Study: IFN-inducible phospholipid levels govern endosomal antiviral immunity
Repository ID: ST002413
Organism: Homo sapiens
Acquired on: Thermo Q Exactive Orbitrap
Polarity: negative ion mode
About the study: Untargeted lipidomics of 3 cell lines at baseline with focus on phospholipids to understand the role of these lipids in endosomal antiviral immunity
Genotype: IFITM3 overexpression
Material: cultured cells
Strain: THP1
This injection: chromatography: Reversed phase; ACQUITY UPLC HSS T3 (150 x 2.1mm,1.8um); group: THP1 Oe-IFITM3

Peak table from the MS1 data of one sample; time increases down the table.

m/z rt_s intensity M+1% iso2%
237.975 6 5.6e3 - -
255.248 7 5.3e3 - -
165.086 7 4.6e3 - -
233.105 11 4.6e3 - -
255.248 12 5.1e3 - -
289.168 18 5.0e3 - -
1380.996 18 4.6e3 - -
207.125 21 4.5e3 - -
175.952 22 4.6e3 - -
277.168 29 5.3e3 - -
201.078 29 4.6e3 - -
186.114 30 5.7e3 - -
213.125 30 4.7e3 - -
209.155 32 4.8e3 - -
293.250 34 4.5e3 - -
296.901 37 5.4e3 - -
1265.983 38 5.0e3 - -
193.087 39 4.9e3 - -
385.966 40 5.1e3 - -
239.130 43 5.8e3 - -
177.067 43 4.7e3 - -
192.959 43 4.6e3 - -
255.161 43 4.9e3 - -
237.975 45 6.1e3 - -
150.067 45 4.5e4 - -
187.062 45 4.5e3 - -
188.010 47 4.8e3 - -
160.976 50 7.8e3 - -
178.966 50 4.7e3 - -
282.209 51 5.2e3 - -
239.141 51 4.8e3 - -
342.046 51 2.0e4 - -
601.012 51 9.4e3 - -
216.854 52 3.9e4 - -
200.859 52 2.1e4 - -
655.112 52 2.1e4 - -
433.105 52 1.7e4 - -
399.117 52 7.1e3 - -
633.129 53 1.5e5 31 19
303.084 53 1.3e5 13 -
587.032 53 1.2e5 - -
579.029 53 1.1e5 15 -
419.989 53 9.0e4 - -
271.058 53 4.5e4 - -
326.044 53 2.7e4 - -
404.133 53 1.2e4 - -
563.070 54 1.0e5 - -
382.551 54 9.8e4 31 -
535.039 54 8.7e4 - -
494.049 54 8.3e4 - -
588.076 54 7.7e4 - -
286.051 54 7.6e4 - -
261.074 54 6.8e4 - -
334.027 54 6.2e4 37 -
643.119 54 5.5e4 - -
399.047 54 5.3e4 - -
435.121 54 4.8e4 - -
338.050 54 4.3e4 - -
618.087 54 4.0e4 - -
671.060 54 3.5e4 - -
604.072 54 3.4e4 - -
672.061 54 3.1e4 49 -
306.569 54 2.1e4 - -
359.982 54 2.0e4 - -
165.019 54 1.4e4 - -
233.155 54 9.3e3 - -
210.029 56 1.5e5 - -
290.968 56 7.5e4 - -
403.557 56 4.7e4 - -
153.103 56 3.6e4 - -
318.513 56 3.6e4 - -
452.084 56 2.8e4 - -
349.055 57 1.1e5 - -
306.962 57 9.3e4 - -
629.131 57 6.8e4 - -
593.191 57 4.2e4 - -
168.981 57 4.1e4 - -
442.019 58 1.4e5 - -
319.045 58 1.4e5 - -
393.012 58 1.3e5 - -
476.076 58 1.2e5 - -
240.052 58 9.9e4 - -
401.017 58 7.8e4 - -
693.121 58 7.0e4 - -
462.069 58 7.0e4 - -
472.979 58 4.8e4 - -
302.046 58 3.4e4 - -
230.079 60 1.5e5 - -
260.090 60 1.5e5 - -
241.012 60 1.4e5 - -
378.099 60 1.4e5 - -
299.084 60 1.4e5 - -
184.985 60 1.4e5 - -
273.039 60 1.3e5 - -
203.067 60 1.3e5 - -
285.074 60 1.2e5 - -
348.088 60 8.3e4 - -
176.056 60 7.4e4 - -
335.076 60 6.2e4 - -
258.039 60 5.8e4 - -
231.063 60 5.7e4 - -
256.095 60 4.9e4 - -
364.119 60 4.9e4 - -
152.995 61 1.2e5 - -
233.078 61 8.0e4 - -
293.116 61 6.5e4 - -
509.023 72 1.5e5 - -
574.995 72 1.5e5 - -
283.962 72 1.5e5 - -
422.921 72 1.5e5 - -
496.058 72 1.4e5 - -
686.926 72 1.1e5 - -
424.900 72 1.1e5 - -
578.062 72 8.7e4 - -
495.008 73 1.5e5 - -
642.983 73 1.4e5 - -
560.980 73 1.4e5 - -
410.989 73 1.2e5 - -
516.911 73 1.1e5 - -
478.976 73 1.0e5 - -
434.908 73 1.0e5 - -
454.932 73 9.0e4 - -
442.958 73 8.2e4 - -
255.108 73 7.6e4 - -
186.939 75 1.4e5 - -
248.998 75 1.2e5 - -
181.009 75 1.2e5 - -
173.104 75 1.2e5 - -
396.973 75 1.2e5 - -
154.928 75 1.1e5 - -
352.905 75 8.7e4 - -
328.881 75 8.5e4 - -
228.065 75 8.2e4 - -
328.985 75 7.4e4 - -
316.986 75 7.4e4 - -
314.907 75 7.4e4 - -
382.957 75 6.2e4 - -
314.970 75 6.0e4 - -
346.975 75 5.8e4 - -
425.082 75 5.5e4 - -
168.027 75 5.3e4 - -
166.993 75 4.9e4 - -
464.960 75 4.8e4 - -
480.935 75 4.5e4 - -
426.024 76 1.5e5 - -
194.947 76 9.1e4 - -
154.062 76 8.0e4 - -
198.918 76 7.2e4 - -
448.006 76 6.0e4 - -
150.067 76 5.3e4 - -
238.911 76 5.2e4 - -
232.966 76 4.7e4 - -
633.130 76 2.8e4 - -
447.064 76 2.2e4 - -
151.051 76 2.0e4 - -
232.945 76 2.0e4 - -
611.148 78 5.2e4 - -
176.936 78 4.6e4 - -
346.057 78 4.4e4 - -
338.990 78 3.8e4 - -
505.991 78 3.3e4 - -
387.119 78 2.2e4 - -
167.082 78 2.2e4 - -
354.063 78 1.8e4 - -
402.012 78 1.7e4 - -
162.893 79 4.9e4 - -
306.078 79 4.2e4 - -
160.892 79 3.4e4 - -
159.894 79 3.2e4 - -
156.894 79 2.9e4 - -
158.893 79 2.1e4 - -
181.098 79 1.8e4 - -
164.895 79 1.8e4 - -
283.030 79 1.1e4 - -
204.904 79 1.0e4 - -
157.061 79 7.3e3 - -
246.076 80 1.3e5 - -
189.017 80 1.2e5 - -
198.075 80 1.1e5 - -
192.049 80 8.6e4 - -
333.093 80 7.3e4 - -
296.084 80 5.2e4 - -
250.047 80 4.1e4 - -
415.096 80 3.9e4 - -
243.172 80 3.6e4 - -
284.032 80 3.5e4 - -
289.103 80 3.5e4 - -
356.105 80 3.2e4 - -
187.109 80 2.1e4 - -
227.141 80 2.1e4 - -
166.051 80 2.1e4 - -
178.988 80 1.8e4 - -
215.129 80 1.6e4 - -
229.145 80 1.6e4 - -
166.087 80 1.4e4 - -
157.098 80 1.3e4 - -
206.094 80 1.3e4 - -
197.118 80 1.2e4 - -
168.066 80 1.2e4 - -
202.109 80 1.2e4 - -
219.007 80 1.2e4 - -
185.082 80 1.2e4 - -
208.109 80 1.1e4 - -
194.094 80 1.1e4 - -
261.136 80 1.1e4 - -
241.120 80 1.1e4 - -
183.077 80 1.0e4 - -
193.098 80 9.5e3 - -
158.082 80 9.3e3 - -
168.078 80 8.6e3 - -
213.071 80 8.1e3 - -
201.113 80 7.8e3 - -
233.105 80 7.3e3 - -
170.118 80 6.6e3 - -
153.103 82 3.2e4 - -
159.975 82 1.7e4 - -
159.102 82 1.6e4 - -
152.082 82 8.5e3 - -
152.035 82 6.1e3 - -
212.980 83 6.8e4 - -
579.175 83 4.3e4 - -
174.002 83 7.9e3 - -
289.947 83 5.0e3 - -
228.161 85 3.8e4 - -
362.052 85 1.1e4 - -
221.082 85 1.1e4 - -
160.935 86 8.0e4 - -
161.935 86 1.1e4 - -
302.964 86 9.7e3 - -
305.572 87 5.5e3 - -
242.177 87 1.4e4 - -
587.310 87 6.6e3 - -
484.838 87 4.8e3 - -
522.877 87 4.6e3 - -
239.130 88 5.2e3 - -
201.078 89 4.8e3 - -
158.090 89 4.6e3 - -
214.852 89 5.5e3 - -
582.815 89 5.2e3 - -
255.248 89 4.8e3 - -
243.161 90 1.0e5 14 -
174.947 90 8.3e3 - -
253.182 90 6.6e3 - -
402.918 90 4.6e3 - -
255.161 91 4.5e3 - -
613.146 91 4.5e3 - -
500.812 91 5.5e3 - -
192.911 92 5.6e3 - -
478.830 92 8.9e3 - -
380.853 92 6.0e3 - -
456.849 92 1.2e4 - -
462.856 92 5.9e3 - -
237.150 92 4.8e3 - -
304.941 92 4.6e3 - -
191.083 93 6.1e3 - -
213.125 93 6.0e3 - -
296.870 93 4.9e3 - -
253.145 94 8.2e3 - -
374.845 94 6.0e3 - -
221.105 94 5.2e3 - -
252.136 94 5.1e3 - -
402.918 94 4.9e3 - -
416.830 94 8.6e3 - -
576.808 94 5.0e3 - -
229.182 94 4.9e3 - -
336.889 95 2.2e4 - -
396.827 95 6.2e3 - -
400.856 95 4.9e3 - -
377.916 95 4.7e3 - -
237.975 95 4.6e3 - -
352.863 95 6.5e3 - -
278.860 95 6.3e3 - -
494.805 95 5.4e3 - -
171.077 95 5.1e3 - -
347.041 96 8.1e3 - -
394.848 96 6.6e3 - -
418.881 97 4.8e3 - -
150.067 98 4.2e4 9 -
165.103 98 8.4e3 - -
340.860 98 6.1e3 - -
472.822 98 6.1e3 - -
434.866 98 6.1e3 - -
255.220 99 5.2e3 - -
211.098 99 4.6e3 - -
329.199 100 1.0e4 - -
293.250 100 4.8e3 - -
161.083 100 4.6e3 - -
202.030 100 8.5e3 - -
269.177 100 5.2e3 - -
249.137 100 4.5e3 - -
225.150 101 1.7e4 - -
262.977 101 1.2e4 - -
218.987 101 1.5e4 - -
601.326 102 3.1e4 36 -
554.826 102 5.0e3 - -
254.960 103 7.4e3 - -
178.884 104 5.7e3 - -
153.055 104 4.8e3 - -
182.861 104 1.1e4 - -
263.152 104 6.8e3 - -
291.009 104 5.7e3 - -
1265.983 104 5.1e3 - -
387.028 104 5.0e3 - -
283.168 104 5.0e3 - -
255.248 104 4.9e3 - -
299.084 105 1.0e4 - -
363.901 105 4.6e3 - -
243.136 105 5.3e3 - -
196.895 106 1.5e4 - -
257.177 107 1.7e4 - -
179.860 107 8.7e3 - -
209.850 107 8.0e3 - -
244.121 108 4.7e3 - -
593.190 109 1.8e4 36 -
150.889 109 1.0e4 - -
168.114 109 6.6e3 - -
177.067 109 5.3e3 - -
209.155 110 2.0e4 - -
212.850 110 1.1e4 - -
210.849 110 8.6e3 - -
193.087 110 6.2e3 - -
180.856 110 5.8e3 - -
180.859 110 2.7e4 - -
253.146 110 2.3e4 - -
380.177 110 1.9e4 - -
202.029 110 1.1e4 - -
201.062 110 5.8e3 - -
255.074 110 5.5e3 - -
308.163 110 4.7e3 - -
177.860 111 1.7e4 - -
174.861 111 1.6e4 - -
208.849 111 6.6e3 - -
186.114 111 4.5e3 - -
204.941 112 4.7e3 - -
281.108 112 5.7e3 - -
179.857 113 5.2e3 - -
214.847 113 4.8e3 - -
206.851 113 7.2e3 - -
181.947 113 5.7e3 - -
202.030 114 1.2e4 - -
202.109 114 4.6e3 - -
262.157 114 5.7e3 - -
264.136 114 4.5e3 - -
214.906 115 7.2e3 - -
255.220 115 6.0e3 - -
236.919 115 5.7e3 - -
167.107 115 5.2e3 - -
229.182 117 4.5e3 - -
293.250 118 4.9e3 - -
153.103 118 3.2e4 - -
202.099 118 1.1e4 - -
188.083 118 1.1e4 - -
275.153 118 6.2e3 - -
246.948 118 6.0e3 - -
160.976 118 5.8e3 - -
171.114 118 5.3e3 - -
249.137 118 5.2e3 - -
222.089 118 4.9e3 - -
180.103 118 4.7e3 - -
175.088 118 4.7e3 - -
246.961 118 4.6e3 - -
177.067 118 4.6e3 - -
150.067 119 4.6e4 12 -
190.099 119 2.1e4 - -
183.114 119 1.9e4 - -
210.125 119 7.8e3 - -
168.103 119 7.2e3 - -
199.893 119 4.7e3 - -
186.078 119 4.6e3 - -
187.062 120 4.5e3 - -
178.859 120 1.6e4 - -
176.859 120 1.1e4 - -
173.995 120 5.5e3 - -
182.857 121 8.4e3 - -
329.235 121 7.2e3 - -
237.975 121 6.6e3 - -
189.864 121 6.3e3 - -
160.976 121 4.7e3 - -
165.019 122 6.0e3 - -
237.150 124 5.0e3 - -
188.010 125 1.8e4 - -
189.014 125 4.7e3 - -
187.134 126 1.7e4 - -
203.030 126 1.1e4 - -
231.126 127 7.4e3 - -
219.000 127 5.1e3 - -
207.125 128 5.0e3 - -
222.089 128 4.6e3 - -
186.114 128 4.5e3 - -
343.214 128 1.9e4 20 -
165.055 128 4.8e3 - -
211.851 129 5.4e3 - -
153.103 129 3.5e4 - -
192.114 129 1.2e4 - -
255.136 129 1.1e4 - -
207.114 130 8.8e3 - -
203.023 131 6.6e4 - -
237.975 131 6.7e3 - -
336.880 131 5.3e3 - -
187.010 132 1.5e5 - -
